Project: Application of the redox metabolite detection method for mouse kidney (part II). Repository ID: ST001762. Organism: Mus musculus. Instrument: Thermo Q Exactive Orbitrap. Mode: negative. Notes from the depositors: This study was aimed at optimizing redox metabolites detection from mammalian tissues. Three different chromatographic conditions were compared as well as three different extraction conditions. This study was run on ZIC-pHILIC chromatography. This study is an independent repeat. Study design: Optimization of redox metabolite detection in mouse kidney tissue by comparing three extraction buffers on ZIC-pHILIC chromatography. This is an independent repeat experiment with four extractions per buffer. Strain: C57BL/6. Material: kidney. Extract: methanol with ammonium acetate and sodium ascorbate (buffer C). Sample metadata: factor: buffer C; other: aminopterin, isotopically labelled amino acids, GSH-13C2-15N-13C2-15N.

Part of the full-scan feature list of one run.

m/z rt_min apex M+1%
113.024 6.14 9.4e4 -
224.083 6.14 9.1e4 -
218.031 6.14 9.1e4 -
257.030 6.14 8.9e4 -
88.040 6.14 8.8e4 -
227.071 6.14 7.8e4 -
425.083 6.14 7.3e4 -
339.058 6.16 1.1e5 -
274.003 6.16 7.6e4 -
203.020 6.16 3.0e5 -
135.945 6.16 2.7e5 -
321.047 6.16 2.4e5 -
359.085 6.16 1.9e5 -
142.033 6.16 1.7e5 -
129.024 6.16 1.5e5 -
173.540 6.16 1.5e5 32
382.063 6.16 1.5e5 -
129.014 6.16 1.5e5 -
290.088 6.16 1.3e5 21
78.959 6.16 1.1e5 -
339.049 6.16 1.1e5 -
124.988 6.16 9.9e4 -
86.000 6.16 9.5e4 -
287.005 6.16 8.9e4 -
481.083 6.16 7.2e4 -
326.188 6.16 7.0e4 -
349.031 6.18 1.5e5 -
71.014 6.19 5.2e5 -
275.041 6.19 1.4e5 -
171.066 6.19 1.2e5 -
199.025 6.19 1.2e5 -
137.941 6.19 1.1e5 -
357.060 6.19 1.1e5 7
243.045 6.19 9.9e4 -
100.012 6.19 9.9e4 -
294.102 6.19 9.4e4 -
235.121 6.19 8.6e4 -
429.152 6.19 8.5e4 -
275.088 6.19 8.2e4 -
150.040 6.19 7.7e4 -
281.015 6.19 7.3e4 -
170.046 6.19 7.0e4 -
281.114 6.19 6.5e4 -
166.023 6.19 6.1e4 -
409.043 6.20 1.4e5 -
467.086 6.20 1.1e5 -
373.022 6.20 1.0e5 -
369.008 6.21 3.2e5 21
204.086 6.21 3.1e5 -
440.051 6.21 2.8e5 23
273.025 6.21 2.5e5 14
422.040 6.21 2.1e5 29
186.023 6.21 1.6e5 -
118.015 6.21 1.6e5 -
256.991 6.21 1.5e5 -
368.030 6.21 1.4e5 19
127.004 6.21 1.3e5 -
305.063 6.21 1.2e5 -
340.071 6.21 9.8e4 -
156.013 6.21 9.5e4 -
166.996 6.21 8.5e4 -
225.065 6.21 8.3e4 -
100.555 6.21 6.2e4 -
412.056 6.23 2.3e5 19
194.991 6.23 4.6e5 -
154.058 6.23 4.0e5 -
351.050 6.23 2.6e5 21
220.029 6.23 2.4e5 -
126.020 6.23 2.2e5 -
379.100 6.23 1.6e5 17
191.011 6.23 1.1e5 -
151.001 6.23 8.9e4 -
116.934 6.23 8.4e4 -
865.181 6.23 8.0e4 -
394.046 6.23 7.1e4 -
432.085 6.25 4.3e5 16
83.014 6.26 5.9e5 -
72.993 6.26 2.1e5 -
154.999 6.26 1.0e5 -
131.035 6.26 1.0e5 -
370.065 6.26 8.2e4 -
162.041 6.26 7.9e4 -
125.900 6.26 6.7e4 -
76.970 6.28 6.0e5 -
381.032 6.28 1.4e5 -
308.987 6.28 9.3e4 -
208.986 6.28 9.0e4 -
130.999 6.28 7.8e4 -
183.041 6.28 7.4e4 -
119.050 6.28 7.0e4 -
325.018 6.28 6.5e4 -
99.045 6.28 6.5e4 -
371.067 6.28 6.4e4 -
418.184 6.28 6.3e4 -
312.172 6.28 6.2e4 -
401.058 6.31 4.5e5 18
228.993 6.31 3.8e5 8
387.018 6.31 2.0e5 26
176.002 6.31 1.3e5 -
289.049 6.31 1.2e5 -
